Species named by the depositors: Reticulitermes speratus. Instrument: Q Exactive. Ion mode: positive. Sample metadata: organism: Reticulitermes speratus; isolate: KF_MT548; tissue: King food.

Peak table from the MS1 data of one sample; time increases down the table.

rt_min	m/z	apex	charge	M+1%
59.07	269.1380	2.4e4	-	-
59.07	249.1483	2.3e4	-	-
59.07	290.1957	2.1e4	-	-
59.12	422.1030	2.7e4	-	-
59.12	255.1954	2.7e4	-	-
59.12	334.1861	2.3e4	-	-
59.12	267.1958	2.1e4	-	-
59.15	311.9299	7.6e4	-	-
59.15	527.8591	3.3e4	-	-
59.15	551.7990	3.2e4	-	-
59.15	329.1049	2.9e4	-	-
59.15	484.8980	2.8e4	-	-
59.15	431.9548	2.2e4	-	-
59.15	397.8140	2.2e4	-	-
59.15	494.2352	2.1e4	-	-
59.15	528.8747	2.1e4	-	-
59.15	231.1228	2.1e4	-	-
59.19	304.1867	6.7e4	-	-
59.19	581.8301	6.6e4	-	-
59.19	575.9043	5.8e4	-	-
59.19	468.8456	4.9e4	-	-
59.19	482.4056	4.9e4	-	-
59.19	304.3170	4.7e4	-	-
59.19	264.8443	3.7e4	-	-
59.19	593.8104	3.3e4	-	-
59.19	556.8557	3.2e4	-	-
59.19	242.9255	2.6e4	-	-
59.19	400.3059	2.4e4	-	-
59.19	389.0953	2.3e4	-	-
59.19	419.9340	2.3e4	-	-
59.19	315.2526	2.1e4	-	-
59.21	304.3037	1.0e5	-	-
59.21	304.1998	8.8e4	-	-
59.21	305.2359	2.9e4	-	-
59.21	289.2370	2.8e4	-	-
59.21	262.1287	2.7e4	-	-
59.21	287.2430	2.3e4	-	-
59.21	287.1766	2.2e4	-	-
59.21	470.8116	2.2e4	-	-
59.21	538.1437	2.1e4	-	-
59.24	410.8105	2.5e4	-	-
59.26	258.8996	4.7e4	-	-
59.26	305.2158	4.1e4	-	-
59.26	248.8707	2.6e4	-	-
59.26	266.8417	2.3e4	-	-
59.26	317.1144	2.1e4	-	-
59.29	227.2006	4.4e4	-	-
59.29	236.9017	3.1e4	-	-
59.29	304.2926	3.1e4	-	-
59.32	309.8574	9.5e4	-	-
59.32	304.3097	8.4e4	-	-
59.32	304.1938	8.0e4	1	21
59.32	393.0655	5.0e4	-	-
59.32	304.1787	4.6e4	-	-
59.32	595.8092	3.6e4	-	-
59.32	446.0069	2.9e4	-	-
59.34	621.7085	2.3e4	-	-
59.34	363.1729	2.1e4	-	-
59.37	341.9562	3.9e4	-	-
59.37	358.8349	2.9e4	-	-
59.37	631.9630	2.7e4	-	-
59.37	526.8753	2.4e4	-	-
59.37	299.2582	2.3e4	-	-
59.39	377.8456	4.5e4	-	-
59.39	363.9675	3.7e4	-	-
59.39	615.9115	2.7e4	-	-
59.39	336.1056	2.7e4	-	-
59.39	278.1598	2.5e4	-	-
59.39	299.9104	2.4e4	-	-
59.39	463.2289	2.3e4	-	-
59.43	220.0393	9.0e4	-	-
59.43	570.9081	3.5e4	-	-
59.43	306.1901	2.5e4	-	-
59.43	361.8716	2.5e4	-	-
59.43	238.0497	2.3e4	-	-
59.46	304.3121	5.3e4	-	-
59.46	461.9811	3.5e4	-	-
59.46	487.8719	3.1e4	-	-
59.46	243.0427	2.1e4	-	-
59.55	330.2639	8.3e4	-	-
59.62	389.1125	2.7e4	-	-
59.77	341.0523	3.4e4	1	28
59.79	371.0704	5.2e4	-	-
59.84	371.1778	5.0e4	-	-
59.84	371.0207	3.9e4	-	-
